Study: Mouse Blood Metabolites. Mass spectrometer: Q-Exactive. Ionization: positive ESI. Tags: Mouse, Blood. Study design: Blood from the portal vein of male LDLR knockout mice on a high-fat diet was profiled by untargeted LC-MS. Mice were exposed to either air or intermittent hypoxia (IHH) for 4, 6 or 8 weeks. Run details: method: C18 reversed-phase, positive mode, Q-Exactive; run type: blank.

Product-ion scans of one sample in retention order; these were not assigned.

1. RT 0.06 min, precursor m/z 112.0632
70.942 | 0.09
71.940 | 0.09
72.937 | 1.00
88.952 | 0.04
90.948 | 0.44
108.958 | 0.11

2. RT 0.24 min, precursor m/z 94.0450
54.035 | 0.08
55.055 | 0.09
56.965 | 0.19
67.054 | 0.41
68.050 | 0.04
71.029 | 1.00
72.029 | 0.14
80.034 | 0.25
84.016 | 0.04
94.041 | 0.21

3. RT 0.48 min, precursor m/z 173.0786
84.961 | 0.04
86.097 | 0.03
90.904 | 0.06
90.949 | 0.03
122.019 | 0.10
125.963 | 0.03
128.952 | 0.03
130.968 | 0.04
131.930 | 0.06
132.005 | 0.03
146.963 | 0.04
148.977 | 0.10
149.940 | 0.21
149.963 | 0.06
150.014 | 0.20
151.940 | 0.07
167.973 | 0.03
173.079 | 1.00

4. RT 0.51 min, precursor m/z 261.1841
57.071 | 0.28
70.086 | 0.04
84.961 | 0.07
116.054 | 0.11
163.113 | 0.06
178.026 | 0.05
205.124 | 0.05
237.911 | 0.06
243.139 | 0.05
261.185 | 1.00

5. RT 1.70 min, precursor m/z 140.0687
56.943 | 0.14
72.937 | 0.40
74.097 | 0.23
80.946 | 0.08
90.948 | 0.21
95.086 | 0.05
108.958 | 0.08
111.970 | 0.06
113.964 | 1.00
116.967 | 0.54
117.966 | 0.05
131.974 | 0.52
140.069 | 0.42

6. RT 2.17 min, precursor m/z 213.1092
69.071 | 0.06
74.097 | 0.12
83.023 | 0.09
84.961 | 0.32
88.076 | 0.76
127.971 | 0.10
131.932 | 0.08
149.942 | 0.27
158.929 | 0.11
176.941 | 0.47
196.138 | 0.08
213.110 | 1.00

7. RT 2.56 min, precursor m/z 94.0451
67.055 | 0.07
71.029 | 1.00
72.028 | 0.16
80.034 | 0.30
81.034 | 0.06
91.001 | 0.11
91.999 | 0.09

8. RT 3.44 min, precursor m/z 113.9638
70.029 | 0.05
71.029 | 0.16
72.937 | 0.68
80.034 | 0.04
81.996 | 0.11
82.994 | 0.06
90.001 | 0.05
90.948 | 0.31
91.001 | 1.00
92.000 | 0.59
92.999 | 0.05
99.006 | 0.04
100.006 | 0.09
101.005 | 0.06
108.958 | 0.08
113.964 | 0.09

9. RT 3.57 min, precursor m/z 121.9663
56.965 | 0.29
62.929 | 0.07
70.013 | 0.13
79.018 | 1.00
88.023 | 0.70
121.966 | 0.10

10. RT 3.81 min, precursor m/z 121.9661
56.965 | 0.27
62.929 | 0.08
70.013 | 0.11
79.018 | 1.00
88.023 | 0.66
121.966 | 0.13

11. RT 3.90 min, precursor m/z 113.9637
71.029 | 0.11
72.937 | 0.33
81.996 | 0.08
82.994 | 0.04
90.001 | 0.09
90.948 | 0.18
91.001 | 1.00
91.999 | 0.64
92.999 | 0.05
99.006 | 0.05
100.006 | 0.11
101.005 | 0.05
108.958 | 0.05
113.964 | 0.04

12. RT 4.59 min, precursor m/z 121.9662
56.965 | 0.22
62.929 | 0.08
70.013 | 0.12
79.018 | 1.00
88.023 | 0.69
121.966 | 0.13

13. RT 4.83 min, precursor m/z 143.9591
62.929 | 0.13
103.956 | 0.12
121.966 | 1.00

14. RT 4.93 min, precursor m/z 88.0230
55.935 | 0.10
70.065 | 0.18
70.943 | 0.07
71.930 | 0.05
71.940 | 0.39
72.937 | 1.00
74.998 | 0.82
77.999 | 0.16
84.003 | 0.32
86.006 | 0.16

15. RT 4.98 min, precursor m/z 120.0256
59.061 | 0.12
60.045 | 0.06
62.929 | 1.00
73.085 | 0.10
79.055 | 0.16
81.046 | 0.12
85.008 | 0.04
88.005 | 0.06
91.055 | 0.20
93.071 | 0.28
102.092 | 0.14
103.957 | 0.18
113.965 | 0.05

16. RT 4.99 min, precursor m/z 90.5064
52.019 | 0.06
56.965 | 0.17
57.935 | 0.20
59.931 | 0.08
72.937 | 0.13
74.938 | 0.04
84.946 | 0.05
87.004 | 0.27
88.004 | 1.00
89.002 | 0.45

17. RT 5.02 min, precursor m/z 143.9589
62.929 | 0.14
103.956 | 0.13
121.966 | 1.00

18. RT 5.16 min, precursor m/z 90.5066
52.019 | 0.05
56.965 | 0.11
57.935 | 0.19
59.931 | 0.10
72.937 | 0.13
74.938 | 0.04
84.946 | 0.05
87.004 | 0.25
88.004 | 1.00
89.002 | 0.43

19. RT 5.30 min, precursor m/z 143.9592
62.929 | 0.13
103.955 | 0.12
121.966 | 1.00

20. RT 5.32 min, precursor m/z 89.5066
55.935 | 0.05
56.965 | 0.06
57.935 | 0.18
71.941 | 0.05
72.081 | 0.05
72.937 | 0.35
74.998 | 0.11
77.999 | 0.05
84.003 | 0.04
84.946 | 0.05
87.004 | 0.93
88.004 | 1.00

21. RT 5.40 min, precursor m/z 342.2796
57.071 | 0.05
69.071 | 0.05
71.086 | 0.06
82.066 | 0.06
86.096 | 0.18
125.001 | 0.08
184.073 | 1.00
185.080 | 0.06
256.268 | 0.05
262.253 | 0.30
263.260 | 0.06
264.268 | 0.20
265.277 | 0.06

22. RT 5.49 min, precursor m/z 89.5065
55.935 | 0.05
57.935 | 0.15
71.940 | 0.04
72.081 | 0.05
72.937 | 0.40
74.998 | 0.09
77.999 | 0.05
84.946 | 0.05
87.004 | 1.00
88.004 | 0.94

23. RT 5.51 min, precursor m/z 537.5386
281.294 | 0.33
282.278 | 1.00
283.282 | 0.22
299.305 | 0.25
300.308 | 0.06
537.536 | 0.06

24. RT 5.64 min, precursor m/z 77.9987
51.355 | 0.05
52.019 | 1.00
61.011 | 0.11
63.998 | 0.51
68.500 | 0.05
69.116 | 0.05
72.937 | 0.68

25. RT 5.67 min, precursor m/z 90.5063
52.019 | 0.06
55.935 | 0.05
57.935 | 0.20
59.931 | 0.09
72.937 | 0.29
84.946 | 0.05
87.004 | 0.56
88.004 | 1.00
89.002 | 0.44

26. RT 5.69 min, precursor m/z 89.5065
55.935 | 0.05
57.935 | 0.11
72.081 | 0.06
72.937 | 0.37
74.998 | 0.06
77.999 | 0.05
87.004 | 1.00
88.004 | 0.70

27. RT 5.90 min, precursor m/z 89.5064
55.935 | 0.05
57.935 | 0.10
72.081 | 0.06
72.937 | 0.39
74.998 | 0.04
77.999 | 0.06
87.004 | 1.00
88.004 | 0.57

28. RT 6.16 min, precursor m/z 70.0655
53.003 | 0.01
53.039 | 0.01
54.034 | 0.05
55.018 | 0.01
55.042 | 0.03
56.050 | 0.02
68.050 | 0.05
70.065 | 1.00

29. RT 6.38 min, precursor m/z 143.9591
62.929 | 0.13
103.955 | 0.15
121.966 | 1.00

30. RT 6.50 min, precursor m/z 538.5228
82.065 | 0.04
252.268 | 0.09
264.242 | 0.05
264.268 | 1.00
265.271 | 0.22
282.278 | 0.11

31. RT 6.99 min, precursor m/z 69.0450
55.042 | 0.01
69.045 | 1.00

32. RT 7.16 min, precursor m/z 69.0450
55.042 | 0.01
69.045 | 1.00

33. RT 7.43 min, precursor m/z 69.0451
55.042 | 0.01
69.045 | 1.00

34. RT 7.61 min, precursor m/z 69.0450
55.042 | 0.01
69.045 | 1.00

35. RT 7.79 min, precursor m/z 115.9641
70.065 | 0.04
74.938 | 0.44
76.933 | 0.04
82.994 | 0.07
83.994 | 0.09
92.000 | 0.86
92.948 | 0.10
92.999 | 1.00
94.000 | 0.04
101.005 | 0.08
102.004 | 0.08
115.964 | 0.10

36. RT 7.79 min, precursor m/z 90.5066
56.965 | 0.04
57.935 | 0.14
59.931 | 0.06
72.937 | 0.06
84.946 | 0.08
87.004 | 0.11
88.004 | 1.00
89.002 | 0.44

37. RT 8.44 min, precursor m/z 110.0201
70.942 | 0.05
77.999 | 0.06
87.004 | 1.00
88.004 | 0.11
96.009 | 0.12
97.009 | 0.07
